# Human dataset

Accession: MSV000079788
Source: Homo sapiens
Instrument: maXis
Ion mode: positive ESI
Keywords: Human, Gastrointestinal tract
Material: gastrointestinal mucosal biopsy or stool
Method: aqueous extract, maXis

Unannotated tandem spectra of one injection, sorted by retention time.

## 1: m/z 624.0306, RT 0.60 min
Product m/z | Int.
622.0285 | 100
558.0144 | 4
540.0048 | 13
477.9867 | 6

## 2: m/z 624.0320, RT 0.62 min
Product m/z | Int.
622.0286 | 100
558.0150 | 4
540.0046 | 12
477.9874 | 5
475.9912 | 3
393.9694 | 3

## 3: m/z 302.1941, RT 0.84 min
Product m/z | Int.
254.1530 | 13
252.1883 | 13
223.0570 | 38
222.0622 | 18
221.0572 | 59
219.0410 | 17
187.0895 | 14
186.0890 | 100
185.0799 | 54
175.1163 | 13
169.0643 | 14
136.0604 | 18
108.0663 | 28
107.0626 | 16

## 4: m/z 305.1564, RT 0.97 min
Product m/z | Int.
305.1556 | 100
250.8736 | 8
234.7872 | 8
234.1511 | 8
221.0417 | 8
214.1397 | 8
186.0905 | 14
185.1648 | 9
182.9078 | 9
175.1213 | 9
160.0734 | 8
159.0891 | 8
146.0569 | 8
113.0700 | 8

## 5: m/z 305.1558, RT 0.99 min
Product m/z | Int.
305.1543 | 100
301.8572 | 12
271.1924 | 13
254.1603 | 12
242.8661 | 13
232.8997 | 12
220.8143 | 12
207.8971 | 14
187.0930 | 17
177.1022 | 12
168.9967 | 12
159.0966 | 12
147.1110 | 13
114.0890 | 15

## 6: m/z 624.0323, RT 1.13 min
Product m/z | Int.
622.0287 | 100
558.0145 | 4
540.0043 | 11
477.9869 | 5

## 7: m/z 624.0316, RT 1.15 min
Product m/z | Int.
622.0285 | 100
558.0142 | 4
540.0044 | 12
477.9875 | 5
455.9851 | 3

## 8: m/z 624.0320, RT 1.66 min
Product m/z | Int.
622.0292 | 100
558.0145 | 4
540.0048 | 13
477.9880 | 5
475.9913 | 3
393.9686 | 3

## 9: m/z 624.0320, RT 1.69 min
Product m/z | Int.
622.0286 | 100
558.0157 | 4
540.0043 | 11
477.9877 | 5

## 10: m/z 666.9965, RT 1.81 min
Product m/z | Int.
624.0317 | 5
623.0312 | 16
622.0259 | 100
602.0103 | 10
558.0071 | 4
540.0007 | 10
477.9848 | 6
473.9449 | 3
433.9952 | 3
415.9690 | 5
331.2241 | 3

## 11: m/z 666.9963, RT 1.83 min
Product m/z | Int.
624.0345 | 5
623.0250 | 24
622.0272 | 100
602.0168 | 5
540.0007 | 10
477.9902 | 11
247.9294 | 3
212.9490 | 4

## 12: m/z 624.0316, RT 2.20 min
Product m/z | Int.
622.0285 | 100
558.0140 | 4
540.0044 | 11
477.9879 | 5
475.9919 | 3

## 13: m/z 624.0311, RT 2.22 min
Product m/z | Int.
622.0287 | 100
558.0142 | 4
540.0045 | 12
477.9871 | 5

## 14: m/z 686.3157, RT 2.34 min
Product m/z | Int.
686.3206 | 53
638.9862 | 19
622.0275 | 21
602.0157 | 44
455.9861 | 21
444.1622 | 16
414.9611 | 17
408.6885 | 19
399.2398 | 33
398.2351 | 100
301.1815 | 17
244.1660 | 57
226.1572 | 16
155.0793 | 21

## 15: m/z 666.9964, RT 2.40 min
Product m/z | Int.
623.0248 | 16
622.0291 | 100
602.0197 | 14
561.8452 | 9
540.0093 | 14
480.8766 | 11
477.9823 | 7
391.9734 | 7
325.1528 | 9
286.0928 | 7
238.0854 | 8
166.0561 | 7
136.0582 | 7
127.0941 | 9

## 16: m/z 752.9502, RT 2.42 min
Product m/z | Int.
729.9264 | 100
712.9271 | 18
711.9301 | 32
705.9819 | 24
693.9510 | 20
622.0230 | 35
602.0189 | 36
582.0126 | 24
561.1575 | 18
540.0032 | 35
455.9880 | 23
421.8896 | 25
415.9740 | 17
228.1105 | 16

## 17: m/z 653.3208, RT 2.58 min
Product m/z | Int.
653.3242 | 100
603.0136 | 22
541.3608 | 13
495.7671 | 18
331.1772 | 16
259.1351 | 24
259.1042 | 19
254.9867 | 13
241.1270 | 14
231.1063 | 13
215.1459 | 14
176.1197 | 15
175.1161 | 20
120.0819 | 17

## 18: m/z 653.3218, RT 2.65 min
Product m/z | Int.
653.3229 | 100
635.2941 | 8
609.3065 | 11
507.2584 | 10
342.1886 | 8
277.1165 | 12
276.1671 | 11
259.1388 | 14
259.1062 | 12
249.1251 | 8
177.8332 | 9
158.1079 | 12
158.0878 | 9
120.0809 | 10

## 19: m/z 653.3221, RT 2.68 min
Product m/z | Int.
653.3214 | 100
635.2994 | 14
378.1799 | 11
360.1842 | 10
360.1487 | 12
277.1187 | 11
259.1407 | 13
259.1051 | 11
221.1245 | 17
204.0929 | 11
175.1165 | 21
158.0940 | 14
133.0997 | 9
120.0796 | 39

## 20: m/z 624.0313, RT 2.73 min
Product m/z | Int.
622.0288 | 100
558.0138 | 4
540.0047 | 11
477.9884 | 5

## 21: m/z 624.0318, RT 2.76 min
Product m/z | Int.
622.0285 | 100
558.0155 | 5
540.0048 | 12
477.9881 | 5

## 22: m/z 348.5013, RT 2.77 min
Product m/z | Int.
325.1708 | 42
296.1472 | 46
256.1307 | 37
249.1359 | 44
239.9509 | 37
207.1643 | 42
177.0865 | 40
174.7848 | 40
164.0897 | 39
152.0608 | 39
136.0622 | 100
127.0897 | 40
120.0810 | 43
100.9692 | 39

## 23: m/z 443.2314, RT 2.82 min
Product m/z | Int.
401.1807 | 15
400.1591 | 28
396.2536 | 16
347.1736 | 18
346.6775 | 19
227.0978 | 23
225.0931 | 17
213.1288 | 19
197.1004 | 15
196.1147 | 14
157.1197 | 16
136.0953 | 14
129.1032 | 15
110.0711 | 100

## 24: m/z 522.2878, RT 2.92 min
Product m/z | Int.
409.1706 | 27
372.6909 | 43
284.1261 | 26
282.1894 | 20
244.1300 | 35
226.1516 | 23
213.1593 | 30
185.1630 | 100
185.0926 | 44
169.0938 | 24
157.0958 | 33
141.1044 | 21
129.1014 | 53
110.0706 | 20

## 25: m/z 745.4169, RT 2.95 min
Product m/z | Int.
745.4161 | 100
727.4005 | 9
662.6263 | 12
555.3621 | 10
515.1120 | 11
514.0974 | 12
467.5235 | 10
437.6844 | 11
399.2296 | 11
382.0063 | 16
379.1136 | 11
253.1676 | 13
167.0438 | 12
147.0725 | 9

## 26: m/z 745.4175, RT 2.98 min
Product m/z | Int.
745.4161 | 100
705.9794 | 33
617.3502 | 13
550.3844 | 14
531.3849 | 13
486.2505 | 13
481.2752 | 18
399.2369 | 18
355.1112 | 14
248.1172 | 32
197.0902 | 14
147.0722 | 18
124.0382 | 17
112.0536 | 13

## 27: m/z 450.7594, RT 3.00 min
Product m/z | Int.
331.2118 | 27
275.1715 | 44
229.1214 | 31
228.1319 | 80
215.1024 | 36
201.1230 | 50
200.1382 | 29
187.1019 | 31
183.1493 | 24
147.0739 | 23
130.1043 | 24
130.0467 | 33
129.1014 | 100
110.0704 | 41

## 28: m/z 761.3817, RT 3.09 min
Product m/z | Int.
739.9683 | 46
721.9565 | 36
695.9658 | 35
677.9581 | 38
545.7980 | 38
431.1754 | 38
413.1635 | 71
342.1270 | 100
324.1183 | 34
316.1202 | 26
259.0939 | 25
240.1381 | 61
169.0963 | 46
141.0991 | 33

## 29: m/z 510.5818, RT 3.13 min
Product m/z | Int.
488.2815 | 37
417.2401 | 31
394.1849 | 35
337.1953 | 38
304.1577 | 36
269.1213 | 36
266.1232 | 48
258.1084 | 29
201.0839 | 33
175.1189 | 60
173.0895 | 28
155.0789 | 36
136.0744 | 100
110.0708 | 82

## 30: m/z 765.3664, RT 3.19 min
Product m/z | Int.
765.3672 | 60
721.9491 | 32
695.9707 | 49
677.9555 | 30
651.8066 | 37
622.2914 | 32
436.2338 | 33
408.2288 | 43
365.1916 | 34
337.2041 | 36
209.1056 | 31
181.1067 | 39
175.1185 | 60
110.0709 | 100

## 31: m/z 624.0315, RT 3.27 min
Product m/z | Int.
622.0286 | 100
558.0141 | 4
540.0044 | 12
477.9883 | 5
393.9695 | 3

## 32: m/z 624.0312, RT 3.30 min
Product m/z | Int.
622.0289 | 100
558.0157 | 4
540.0046 | 10
477.9891 | 4

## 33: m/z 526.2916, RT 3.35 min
Product m/z | Int.
389.1630 | 13
357.2466 | 14
290.0966 | 28
272.0859 | 13
245.1668 | 17
244.1644 | 100
226.1558 | 24
197.1648 | 24
189.0875 | 17
187.1084 | 16
175.0705 | 16
147.1125 | 40
147.0756 | 13
129.1015 | 65

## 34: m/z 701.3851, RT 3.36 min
Product m/z | Int.
701.3867 | 27
521.3068 | 23
507.3045 | 19
401.1266 | 22
357.2512 | 25
245.1694 | 22
244.1651 | 100
226.1528 | 52
217.0806 | 26
197.1655 | 20
183.1448 | 18
147.1083 | 31
129.1019 | 85
110.0693 | 27

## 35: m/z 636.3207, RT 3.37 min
Product m/z | Int.
502.2701 | 7
340.1590 | 16
318.1279 | 10
283.1391 | 10
235.1179 | 8
226.1177 | 9
213.0835 | 8
204.1040 | 20
203.1019 | 100
185.0901 | 11
172.1080 | 9
155.0804 | 21
127.0856 | 17
110.0707 | 13

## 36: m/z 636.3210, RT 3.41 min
Product m/z | Int.
545.3219 | 10
536.2753 | 10
535.2659 | 10
318.1298 | 20
283.0943 | 11
248.0993 | 10
235.1162 | 19
226.1199 | 11
203.1015 | 100
185.0944 | 22
155.0811 | 27
129.0993 | 11
127.0864 | 18
110.0699 | 11

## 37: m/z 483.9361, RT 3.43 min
Product m/z | Int.
482.2618 | 44
481.2592 | 100
319.1361 | 13
266.1615 | 17
228.1333 | 22
209.1029 | 11
199.1432 | 11
186.0872 | 15
171.1489 | 31
156.0767 | 41
143.1152 | 11
141.0666 | 13
129.1018 | 17
110.0707 | 37

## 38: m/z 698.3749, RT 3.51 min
Product m/z | Int.
506.2496 | 27
453.2290 | 25
411.1796 | 31
373.1949 | 29
352.1974 | 55
343.1277 | 30
286.1373 | 39
284.1259 | 37
251.1486 | 100
244.1663 | 47
229.0874 | 30
223.1545 | 62
173.0893 | 24
110.0709 | 63

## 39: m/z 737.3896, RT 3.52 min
Product m/z | Int.
737.3907 | 54
513.3019 | 56
456.3108 | 38
414.2319 | 87
396.2255 | 40
386.2343 | 55
357.2456 | 37
301.1494 | 33
283.1389 | 55
244.1656 | 90
226.1531 | 31
186.1194 | 33
147.1107 | 37
129.1015 | 100

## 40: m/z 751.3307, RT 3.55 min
Product m/z | Int.
748.3752 | 19
579.2978 | 14
448.2533 | 17
410.1782 | 14
302.1830 | 13
301.1837 | 23
244.1633 | 44
215.1394 | 39
197.1260 | 17
187.1433 | 100
169.0953 | 13
142.1215 | 22
129.1042 | 17
110.0697 | 13

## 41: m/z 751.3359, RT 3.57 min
Product m/z | Int.
410.1823 | 10
383.2299 | 17
338.1382 | 11
302.1881 | 12
301.1877 | 12
285.0248 | 13
215.1379 | 14
195.1174 | 15
189.0850 | 10
188.1451 | 11
187.1443 | 100
156.0143 | 10
129.1012 | 31
110.0697 | 13

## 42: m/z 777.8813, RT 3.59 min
Product m/z | Int.
777.8818 | 38
769.3749 | 37
760.4035 | 58
759.4150 | 100
532.2857 | 84
458.1898 | 52
440.1751 | 49
374.1657 | 40
311.1347 | 36
285.1217 | 40
216.0964 | 61
175.1186 | 36
171.0777 | 42
129.1016 | 44

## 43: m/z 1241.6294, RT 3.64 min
Product m/z | Int.
1241.6251 | 88
1238.8798 | 22
788.3398 | 22
619.2928 | 29
585.2545 | 25
544.1998 | 20
373.1731 | 23
355.1652 | 23
245.1356 | 22
244.1299 | 81
240.0957 | 20
226.1185 | 53
213.0876 | 23
129.1023 | 100

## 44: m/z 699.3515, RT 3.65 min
Product m/z | Int.
697.2839 | 54
387.1512 | 42
316.1124 | 86
286.1039 | 62
245.0757 | 100
243.1359 | 39
241.0809 | 39
229.1160 | 47
227.0659 | 81
217.0800 | 44
189.0859 | 39
187.0713 | 66
143.1173 | 61
129.1018 | 69

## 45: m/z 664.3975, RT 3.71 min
Product m/z | Int.
659.9591 | 11
656.3975 | 12
623.0245 | 18
622.0261 | 100
392.1389 | 11
327.1983 | 12
298.1324 | 10
262.1413 | 12
212.1008 | 15
186.0859 | 12
184.1070 | 19
182.8140 | 10
181.1113 | 14
129.1009 | 30

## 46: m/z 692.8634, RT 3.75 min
Product m/z | Int.
506.7618 | 8
502.2741 | 7
392.7080 | 7
318.1284 | 9
283.1393 | 12
226.1164 | 18
204.1041 | 11
203.1019 | 100
185.0923 | 8
172.1062 | 7
155.0819 | 8
127.0872 | 7
115.0863 | 7
110.0707 | 8

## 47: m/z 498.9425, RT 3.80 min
Product m/z | Int.
451.2628 | 29
350.2170 | 27
251.1489 | 35
237.1337 | 100
227.1028 | 21
223.1529 | 20
220.1073 | 42
209.1382 | 31
199.1082 | 24
166.0597 | 53
164.1177 | 30
132.1012 | 38
129.1017 | 20
110.0710 | 53

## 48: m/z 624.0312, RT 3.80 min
Product m/z | Int.
622.0289 | 100
558.0141 | 4
540.0049 | 12
477.9868 | 5
475.9918 | 3
455.9848 | 3
393.9691 | 3

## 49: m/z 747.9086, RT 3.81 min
Product m/z | Int.
747.9028 | 23
451.2644 | 26
387.1402 | 15
380.1869 | 13
356.1401 | 14
350.2221 | 28
251.1451 | 12
238.1383 | 12
237.1338 | 100
223.1561 | 12
221.1079 | 12
220.1058 | 18
166.0598 | 18
110.0694 | 15

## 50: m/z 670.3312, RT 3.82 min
Product m/z | Int.
623.0300 | 19
622.0292 | 25
392.1828 | 12
391.1822 | 14
352.1478 | 11
334.1373 | 16
266.1207 | 10
265.1165 | 23
238.1254 | 12
237.1221 | 100
201.1241 | 11
192.1005 | 12
136.0736 | 27
129.1023 | 11

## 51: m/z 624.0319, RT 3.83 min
Product m/z | Int.
622.0289 | 100
558.0138 | 5
540.0047 | 13
477.9869 | 5
393.9692 | 3

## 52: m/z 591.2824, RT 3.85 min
Product m/z | Int.
467.1873 | 45
423.1991 | 27
407.2367 | 37
397.2081 | 50
352.1575 | 37
309.1727 | 27
308.1696 | 100
238.1174 | 61
237.1344 | 58
212.1016 | 64
203.1396 | 28
184.1060 | 44
129.1013 | 45
110.0708 | 81

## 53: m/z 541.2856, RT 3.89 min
Product m/z | Int.
484.7429 | 38
298.1377 | 23
270.1403 | 30
255.1432 | 33
249.1255 | 25
211.1439 | 38
169.0961 | 59
156.0764 | 100
141.1016 | 35
136.0741 | 26
129.1008 | 23
120.0792 | 37
111.0690 | 26
110.0707 | 40

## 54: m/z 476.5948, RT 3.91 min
Product m/z | Int.
465.2909 | 62
386.2393 | 48
385.7393 | 55
367.2385 | 49
312.2088 | 49
300.1191 | 98
282.1034 | 86
254.1607 | 50
213.0843 | 100
201.1230 | 54
157.0972 | 48
130.0504 | 72
129.1018 | 84
120.0791 | 84

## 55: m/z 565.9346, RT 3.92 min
Product m/z | Int.
344.1221 | 32
280.1357 | 25
251.1165 | 19
226.1167 | 21
219.0793 | 25
213.0830 | 54
187.1076 | 56
183.1490 | 20
173.1279 | 30
136.0729 | 22
129.1017 | 100
120.0803 | 34
110.0732 | 36
102.0515 | 20

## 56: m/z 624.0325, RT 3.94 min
Product m/z | Int.
622.0290 | 100
558.0147 | 4
540.0047 | 12
477.9872 | 4

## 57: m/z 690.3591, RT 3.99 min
Product m/z | Int.
602.0221 | 43
581.3281 | 47
539.9991 | 44
353.2190 | 62
312.1519 | 59
311.1705 | 44
254.1501 | 100
226.1542 | 43
218.1484 | 73
217.0786 | 61
189.0856 | 74
169.1330 | 50
155.0814 | 93
129.1019 | 75

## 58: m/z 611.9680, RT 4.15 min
Product m/z | Int.
285.1340 | 11
265.1168 | 17
238.1260 | 16
237.1225 | 100
235.1180 | 29
207.1238 | 12
192.1007 | 10
166.0596 | 9
162.1007 | 8
147.1111 | 10
136.0753 | 20
129.1007 | 8
120.0793 | 22
110.0706 | 36

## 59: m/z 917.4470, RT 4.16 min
Product m/z | Int.
917.4481 | 100
913.8895 | 26
795.3571 | 31
712.3597 | 62
711.8599 | 26
464.2503 | 27
385.2108 | 27
265.1176 | 72
237.1225 | 78
235.1161 | 46
168.0647 | 25
129.1039 | 29
120.0819 | 25
110.0718 | 26

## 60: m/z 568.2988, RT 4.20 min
Product m/z | Int.
529.3380 | 8
382.2165 | 9
379.1594 | 10
365.1921 | 9
337.1913 | 9
322.1327 | 8
237.1329 | 12
226.1512 | 14
193.0982 | 10
159.0746 | 12
137.0788 | 8
136.0752 | 100
129.1017 | 17
113.0716 | 9
